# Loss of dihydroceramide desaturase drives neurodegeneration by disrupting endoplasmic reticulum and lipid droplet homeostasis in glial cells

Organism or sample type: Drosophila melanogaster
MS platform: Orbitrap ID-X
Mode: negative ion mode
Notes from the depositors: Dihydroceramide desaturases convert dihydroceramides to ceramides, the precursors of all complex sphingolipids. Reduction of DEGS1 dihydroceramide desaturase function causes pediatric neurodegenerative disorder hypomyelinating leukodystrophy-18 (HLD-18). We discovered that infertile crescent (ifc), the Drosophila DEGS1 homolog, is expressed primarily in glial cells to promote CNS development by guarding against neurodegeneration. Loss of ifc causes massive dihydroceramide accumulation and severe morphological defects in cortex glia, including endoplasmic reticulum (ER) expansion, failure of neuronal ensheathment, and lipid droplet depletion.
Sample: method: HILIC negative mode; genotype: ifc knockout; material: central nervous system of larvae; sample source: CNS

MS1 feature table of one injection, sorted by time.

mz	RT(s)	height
159.965	448	2.1e3
94.013	450	4.4e3
96.009	450	4.4e3
172.063	450	4.0e3
149.009	450	3.6e3
118.998	450	3.4e3
90.971	450	3.3e3
136.962	450	2.7e3
73.029	450	2.6e3
83.025	451	2.4e4
565.049	451	1.4e4
102.056	451	5.2e3
76.970	451	5.2e3
195.906	451	4.1e3
154.947	451	3.7e3
87.045	451	3.4e3
272.884	451	3.0e3
146.025	451	1.8e3
134.047	453	1.2e4
68.014	453	1.2e4
116.927	453	1.0e4
128.034	453	6.7e3
147.030	453	5.9e3
137.036	453	4.0e3
172.958	453	3.5e3
142.041	453	3.2e3
144.057	453	3.2e3
98.967	453	2.8e3
169.098	453	2.6e3
144.020	453	2.5e3
184.001	453	2.2e3
217.022	453	2.1e3
99.019	455	8.3e3
362.051	455	7.5e3
114.936	455	6.3e3
91.029	455	5.9e3
144.975	455	5.3e3
166.052	455	4.9e3
138.031	455	4.7e3
129.019	455	3.9e3
136.051	455	3.6e3
154.026	455	3.6e3
148.052	455	3.3e3
143.035	455	3.0e3
123.056	455	2.7e3
156.041	455	2.6e3
143.915	455	2.5e3
103.015	455	2.5e3
93.035	455	2.4e3
122.907	455	2.2e3
133.052	455	1.9e3
134.036	455	1.8e3
99.926	457	1.0e4
184.002	457	7.4e3
130.051	457	5.4e3
132.020	457	5.3e3
109.041	457	4.6e3
133.041	457	4.3e3
124.040	457	3.4e3
297.244	457	2.8e3
86.025	457	2.7e3
123.946	457	2.7e3
235.954	457	2.6e3
136.040	457	2.6e3
122.036	457	2.6e3
166.957	457	2.4e3
110.036	457	2.2e3
154.965	457	2.1e3
146.036	457	1.9e3
132.030	457	1.8e3
135.045	459	7.2e3
117.929	459	5.0e3
141.030	459	4.0e3
164.072	459	3.8e3
129.056	459	3.3e3
146.024	459	2.3e3
104.035	459	2.1e3
118.998	459	1.8e3
114.936	461	7.1e3
125.036	461	3.8e3
108.020	461	3.2e3
94.993	461	2.0e3
93.001	463	2.3e4
98.025	463	2.3e4
126.903	463	1.0e4
117.019	463	5.3e3
138.031	463	4.8e3
106.041	463	4.7e3
194.937	463	4.2e3
115.051	463	2.7e3
100.040	463	2.5e3
105.046	463	2.5e3
113.024	463	1.9e3
96.959	465	2.0e4
356.999	465	5.3e3
138.969	465	4.7e3
378.982	465	3.8e3
81.046	465	2.3e3
150.056	465	2.3e3
86.025	465	2.3e3
182.036	465	1.8e3
125.900	467	4.2e3
127.051	467	3.1e3
158.036	467	3.1e3
135.945	467	2.9e3
356.990	467	2.9e3
129.030	467	2.5e3
157.087	467	1.9e3
136.077	467	1.8e3
159.031	469	6.0e3
283.259	469	5.5e3
157.123	469	4.7e3
402.996	469	3.9e3
133.041	469	3.9e3
142.041	469	3.4e3
144.057	469	3.3e3
171.910	469	3.1e3
93.035	469	3.0e3
110.025	469	3.0e3
154.947	469	2.7e3
108.045	469	2.1e3
153.030	469	2.0e3
74.991	469	2.0e3
210.972	469	1.9e3
117.046	469	1.9e3
93.001	471	2.4e4
186.965	471	4.9e3
90.971	471	4.5e3
262.953	471	3.5e3
107.934	471	3.4e3
129.019	471	3.3e3
269.249	471	2.7e3
158.944	471	2.5e3
199.170	471	2.3e3
122.025	471	2.2e3
143.107	471	2.0e3
74.025	473	2.4e4
75.009	473	5.2e3
118.041	473	3.7e3
136.040	473	2.5e3
130.051	474	4.0e3
94.030	474	2.8e3
110.036	474	2.0e3
108.020	476	3.3e3
103.015	476	2.8e3
157.087	476	1.8e3
194.924	478	1.9e4
98.955	478	7.9e3
98.965	478	5.8e3
216.919	478	3.4e3
95.952	478	2.3e3
174.937	480	1.6e4
216.909	480	1.6e4
196.923	480	1.6e4
194.937	480	1.3e4
97.959	480	7.1e3
98.964	480	6.6e3
100.040	480	3.2e3
336.859	480	2.9e3
254.904	480	2.5e3
132.057	480	2.3e3
152.917	480	2.2e3
154.942	480	1.9e3
79.957	480	1.9e3
118.942	482	1.7e4
282.953	482	8.4e3
351.038	482	6.1e3
96.009	482	3.8e3
162.982	482	3.6e3
118.941	482	3.0e3
95.952	482	2.3e3
156.927	482	2.2e3
252.915	482	2.0e3
254.009	482	1.9e3
174.935	482	1.9e3
129.038	482	1.8e3
505.989	484	8.2e3
135.045	484	6.4e3
527.959	484	5.6e3
111.020	484	5.4e3
270.926	484	4.5e3
275.053	484	3.8e3
93.035	484	3.4e3
164.071	484	3.2e3
158.934	484	2.6e3
170.997	484	2.4e3
136.040	484	2.3e3
85.004	484	1.8e3
80.965	486	9.7e3
157.052	486	9.5e3
112.040	486	3.2e3
351.048	486	2.0e3
426.023	486	1.9e3
129.030	486	1.8e3
155.010	486	1.8e3
96.009	488	4.0e3
120.057	488	3.3e3
133.014	488	3.2e3
108.020	488	3.0e3
94.030	488	2.5e3
123.020	488	2.0e3
73.029	488	1.9e3
76.970	490	4.8e3
160.025	490	4.5e3
173.494	490	4.4e3
164.046	490	2.2e3
196.938	490	1.9e3
87.003	490	1.8e3
157.052	492	1.3e4
134.047	492	1.1e4
107.025	492	5.2e3
109.041	492	4.6e3
141.030	492	4.4e3
130.051	492	4.2e3
162.031	492	3.6e3
81.046	492	3.0e3
127.051	492	2.9e3
136.040	492	2.9e3
115.051	492	2.8e3
199.170	492	2.7e3
187.097	492	2.4e3
158.047	492	2.3e3
116.959	492	2.1e3
212.835	492	2.0e3
174.041	492	2.0e3
114.936	494	6.8e3
159.031	494	6.7e3
111.020	494	6.4e3
172.063	494	5.9e3
117.019	494	5.0e3
137.035	494	4.5e3
154.947	494	4.4e3
181.052	494	4.3e3
118.951	494	3.0e3
157.087	494	2.9e3
123.056	494	2.9e3
194.946	494	2.7e3
174.947	494	2.6e3
129.030	494	2.4e3
107.050	494	2.3e3
127.015	494	2.1e3
185.082	494	1.9e3
91.030	495	2.4e4
98.025	495	2.2e4
78.959	495	1.7e4
293.176	495	7.2e3
114.056	495	7.1e3
164.072	495	3.8e3
118.041	495	3.5e3
111.056	495	3.1e3
122.025	495	2.2e3
182.036	495	2.1e3
85.004	495	2.0e3
130.087	497	2.2e4
134.047	497	1.2e4
118.051	497	7.8e3
133.041	497	4.1e3
129.056	497	3.2e3
115.040	497	2.9e3
122.967	497	2.2e3
156.057	497	2.2e3
206.968	497	2.2e3
94.993	497	1.9e3
143.025	497	1.8e3
166.975	499	1.6e4
96.009	499	4.9e3
106.041	499	4.4e3
117.929	499	2.8e3
105.046	499	2.4e3
135.020	499	2.1e3
121.041	501	1.3e4
92.025	501	9.0e3
172.958	501	6.0e3
166.957	501	5.0e3
235.954	501	4.4e3
154.026	501	3.5e3
133.014	501	3.2e3
158.944	501	3.0e3
145.051	501	2.0e3
82.041	501	1.8e3
78.959	503	1.8e4
68.014	503	1.5e4
116.072	503	1.1e4
114.020	503	9.4e3
159.031	503	7.6e3
171.067	503	5.5e3
96.977	503	4.7e3
173.494	503	4.7e3
237.125	503	4.0e3
137.035	503	3.9e3
129.019	503	3.7e3
111.056	503	3.5e3
94.030	503	3.3e3
160.025	503	3.0e3
132.057	503	3.0e3
93.035	503	2.9e3
87.045	503	2.8e3
153.030	503	2.6e3
277.129	503	2.3e3
180.952	503	2.2e3
156.041	503	2.2e3
146.025	503	2.2e3
170.036	503	2.1e3
176.046	503	2.0e3
73.029	503	2.0e3
87.003	503	1.8e3
118.030	503	1.8e3
98.025	505	2.4e4
157.052	505	1.3e4
128.034	505	6.5e3
144.975	505	6.3e3
154.947	505	5.8e3
130.051	505	5.6e3
88.004	505	5.2e3
162.031	505	4.9e3
141.030	505	4.4e3
120.057	505	3.5e3
144.057	505	3.0e3
100.040	505	3.0e3
171.103	505	3.0e3
118.951	505	2.8e3
143.108	505	2.5e3
158.047	505	2.5e3
187.097	505	2.4e3
134.036	505	2.2e3
224.916	505	2.1e3
117.046	505	2.0e3
171.139	505	2.0e3
146.966	505	2.0e3
74.994	505	1.9e3
161.045	505	1.9e3
162.067	505	1.9e3
191.020	507	6.0e3
109.041	507	5.4e3
148.051	507	4.0e3
155.046	507	3.9e3
175.024	507	3.6e3
155.036	507	2.1e3
160.015	507	2.0e3
144.030	507	1.9e3
167.058	507	1.9e3
72.993	507	1.8e3
172.958	509	6.0e3
136.051	511	5.4e3
183.067	511	2.4e3
105.046	511	2.4e3
176.046	511	2.3e3
132.030	511	2.0e3
228.932	511	1.9e3
91.030	513	2.4e4
138.031	513	7.8e3
125.036	513	4.7e3
162.982	513	3.8e3
189.040	513	3.4e3
98.967	513	3.3e3
129.030	513	2.8e3
188.939	513	2.6e3
87.045	513	2.4e3
154.942	513	2.4e3
134.036	513	2.3e3
136.962	513	2.3e3
212.835	513	2.2e3
74.991	513	2.0e3
198.954	513	2.0e3
143.071	513	2.0e3
149.035	513	1.8e3
196.939	515	4.3e3
124.040	515	3.5e3
86.025	515	3.4e3
237.871	515	3.4e3
162.893	515	3.2e3
142.041	515	3.1e3
136.040	515	3.0e3
160.893	515	2.6e3
112.004	515	2.6e3
116.959	515	2.3e3
239.140	515	1.9e3
88.040	517	9.9e3
117.019	517	8.9e3
161.009	517	5.1e3
240.871	517	4.8e3
442.017	517	4.3e3
85.029	517	3.6e3
120.057	517	3.4e3
238.870	517	2.7e3
122.967	517	2.6e3
234.872	517	2.4e3
156.895	517	2.1e3
162.960	517	1.9e3
100.986	518	1.4e4
96.969	518	1.1e4
155.046	518	3.6e3
129.019	518	3.5e3
144.020	518	3.1e3
153.030	518	3.0e3
143.035	518	2.9e3
135.020	518	2.3e3
148.040	520	1.0e4
159.031	520	7.8e3
112.052	520	7.8e3
